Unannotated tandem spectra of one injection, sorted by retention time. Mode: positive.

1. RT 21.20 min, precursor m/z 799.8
strong (>30%): 528.0 622.3 797.8 800.1
medium (5-30%): 381.8 470.9 514.7 515.7 566.8 604.6 608.3 625.3 633.8 648.3 655.7 669.3 672.0 673.3 688.2 753.1 754.0 771.7 772.9 781.2

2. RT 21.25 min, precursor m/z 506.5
strong (>30%): 313.8 449.8 471.3 476.8 482.1 499.9
medium (5-30%): 229.9 249.5 299.8 323.8 348.7 351.9 368.7 382.5 390.8 393.5 394.8 424.9 426.1 427.9 457.4 481.4 489.1 496.9

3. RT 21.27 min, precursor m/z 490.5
strong (>30%): 266.5 378.7 410.3
medium (5-30%): 248.1 263.0 282.8 298.0 349.8 362.5 366.1 382.8 389.7 397.9 409.6 430.7 451.1 451.9 474.5
weak (<5%): 248.8 322.5 340.7 350.9 367.1 377.5 396.1 408.9 427.1 471.8

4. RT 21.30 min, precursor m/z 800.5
strong (>30%): 602.3 782.0 800.2
medium (5-30%): 423.9 526.2 628.0 642.1 656.8 674.9 694.0 729.8 751.7 772.7 779.7 785.3 800.9
weak (<5%): 606.9 672.6 687.3 754.6

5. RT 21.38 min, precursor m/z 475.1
strong (>30%): 334.5 352.3 362.8 379.8 380.4 394.3 474.9
medium (5-30%): 316.7 333.8 348.7 351.2 365.9 366.5 377.8 386.4 414.7 444.9
weak (<5%): 342.6 348.1 355.1 369.2 374.5 378.6 384.2 397.4 424.8 425.8 446.6

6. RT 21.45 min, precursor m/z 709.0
strong (>30%): 580.1 676.3 709.0
medium (5-30%): 239.9 419.9 484.6 516.2 556.0 586.2 595.9 597.1 616.5 624.3 648.0 673.0
weak (<5%): 480.4 617.7 628.0 689.7 691.2 700.3

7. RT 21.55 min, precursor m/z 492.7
strong (>30%): 379.7 411.1 412.2 493.1
medium (5-30%): 267.7 271.7 281.6 305.9 333.8 335.9 348.8 352.1 366.9 378.9 380.9 394.0 396.7 397.4 398.4 405.0 408.9 418.1 424.2 443.0 445.8 464.8 474.7 476.7

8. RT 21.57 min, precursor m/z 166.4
strong (>30%): 119.8 148.6 166.6
medium (5-30%): 55.8 72.8 74.6 106.9 121.1 122.8 130.3 133.5 134.3 138.8 151.0 152.5

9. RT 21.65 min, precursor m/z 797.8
strong (>30%): 439.7 601.9 685.8 716.1 759.3 760.5 776.8
medium (5-30%): 438.3 500.0 537.9 666.8 684.9 714.7 754.3

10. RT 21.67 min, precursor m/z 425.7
strong (>30%): 326.9 377.3
medium (5-30%): 312.4 364.6 393.8 407.7 425.7

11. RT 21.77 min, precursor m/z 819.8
strong (>30%): 325.0 595.4 623.7 624.3 674.8 772.7 791.1 820.0
medium (5-30%): 428.8 480.4 481.9 514.2 577.8 581.9 592.8 617.3 663.4 665.0 689.2 697.6 734.7 762.2 786.6 788.5 805.9 809.1 815.3
weak (<5%): 659.0

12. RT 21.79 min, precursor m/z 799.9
strong (>30%): 626.1 641.1 642.8 686.3 693.0 701.3 755.1 768.2
medium (5-30%): 278.7 734.9

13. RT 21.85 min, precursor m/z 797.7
strong (>30%): 407.4 792.9
medium (5-30%): 438.6 488.8 603.2 649.2
weak (<5%): 572.4 717.4

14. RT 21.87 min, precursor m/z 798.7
strong (>30%): 413.2 470.4 495.3 602.6 609.7 670.3 711.4 754.9 774.4 781.3
medium (5-30%): 407.2 492.9 541.4 640.8 671.3 713.1 736.3

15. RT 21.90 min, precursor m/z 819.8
strong (>30%): 488.2 623.5 653.0 663.0 675.4 687.1 699.9 703.4 747.4 756.0 758.6 766.3 773.7 774.3 783.4 789.2 802.2 820.2
medium (5-30%): 462.4 579.0 636.0 651.5 654.2 684.9 735.0 757.3 805.4

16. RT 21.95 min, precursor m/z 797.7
strong (>30%): 685.8 792.3 797.8
medium (5-30%): 360.6 488.5 601.9

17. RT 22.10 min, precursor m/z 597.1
strong (>30%): 305.6 361.5 417.6 541.1 578.9
medium (5-30%): 186.4 193.5 242.5 249.5 298.4 305.0 354.6 372.2 386.5 390.7 410.3 466.7 480.5 483.8 484.8 498.3 541.7 579.8 595.4
weak (<5%): 402.0 448.4 467.8 482.2

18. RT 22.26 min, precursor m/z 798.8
strong (>30%): 618.3 681.5 686.2
medium (5-30%): 502.1 643.0 789.9

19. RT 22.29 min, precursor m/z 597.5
strong (>30%): 305.7 417.8 541.2
medium (5-30%): 193.4 242.5 249.7 298.4 354.5 361.5 362.1 372.3 386.2 410.2 417.1 466.8 484.9 485.5 498.3 499.2 578.9 579.7
weak (<5%): 186.5 390.8 402.2 410.8 467.8 483.9 594.9

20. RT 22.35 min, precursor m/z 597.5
strong (>30%): 485.1 541.2
medium (5-30%): 186.6 249.6 297.7 298.6 305.5 306.1 353.9 354.8 361.7 362.3 410.0 410.9 417.4 418.2 466.3 498.3 499.4 579.0 580.0
weak (<5%): 242.6 278.7 372.4 386.0 390.8 467.3 486.0

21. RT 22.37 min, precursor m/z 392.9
strong (>30%): 148.8 149.9 166.6 261.4 278.7 279.6
medium (5-30%): 112.5 150.8 167.8 168.6 180.7 257.6 260.4 262.4 280.7
weak (<5%): 113.6 163.0 164.0 181.8 188.2 194.8 259.1 276.6 278.1 392.8

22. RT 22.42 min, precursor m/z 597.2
strong (>30%): 305.4 354.4 361.6 417.6 541.1 578.9
medium (5-30%): 242.5 249.5 278.8 298.4 306.3 360.5 372.3 386.5 401.9 410.2 416.9 462.6 466.5 467.1 480.5 482.8 484.1 485.1 498.2 498.9 594.6 597.1

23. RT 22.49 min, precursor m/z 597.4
strong (>30%): 354.5 361.8 417.8 485.0 541.3
medium (5-30%): 186.4 242.5 249.7 278.5 298.5 305.7 353.4 355.6 360.9 386.3 410.6 466.8 467.9 484.3 498.1 579.0 579.9 597.1
weak (<5%): 480.4 483.4 560.5 593.9 594.9

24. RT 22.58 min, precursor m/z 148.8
strong (>30%): 116.5 148.8
medium (5-30%): 120.6 134.5
weak (<5%): 113.9 115.2 129.9

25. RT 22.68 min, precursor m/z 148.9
strong (>30%): 116.5 148.8
medium (5-30%): 72.8 134.6
weak (<5%): 104.8 115.8 120.9 129.5 133.7

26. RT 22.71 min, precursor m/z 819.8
strong (>30%): 428.8 671.3 700.0 700.7 737.9 784.0 819.8
medium (5-30%): 340.4 469.6 578.3 619.7 698.9 740.7 760.0 772.6 786.8

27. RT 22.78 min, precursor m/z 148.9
strong (>30%): 116.6 148.8
medium (5-30%): 134.5
weak (<5%): 68.7 104.5 106.6 129.8 130.7

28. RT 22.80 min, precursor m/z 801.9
strong (>30%): 545.1 674.7 793.9 801.5

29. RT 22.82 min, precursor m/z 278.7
strong (>30%): 148.9 166.7 278.8
medium (5-30%): 180.7 186.9 242.5
weak (<5%): 258.0

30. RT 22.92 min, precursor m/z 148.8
strong (>30%): 116.5 148.8
medium (5-30%): 129.7 134.4
weak (<5%): 72.8 86.6 102.6 120.7 131.1

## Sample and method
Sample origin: Pseudomonas aeruginosa
MS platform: LCQ Advantage
Treatment: untreated
Strain: PA14
Project: Biofilm inhibitor taurolithocholic acid alters colony morphology, specialized metabolism, and virulence of Pseudomonas aeruginosa
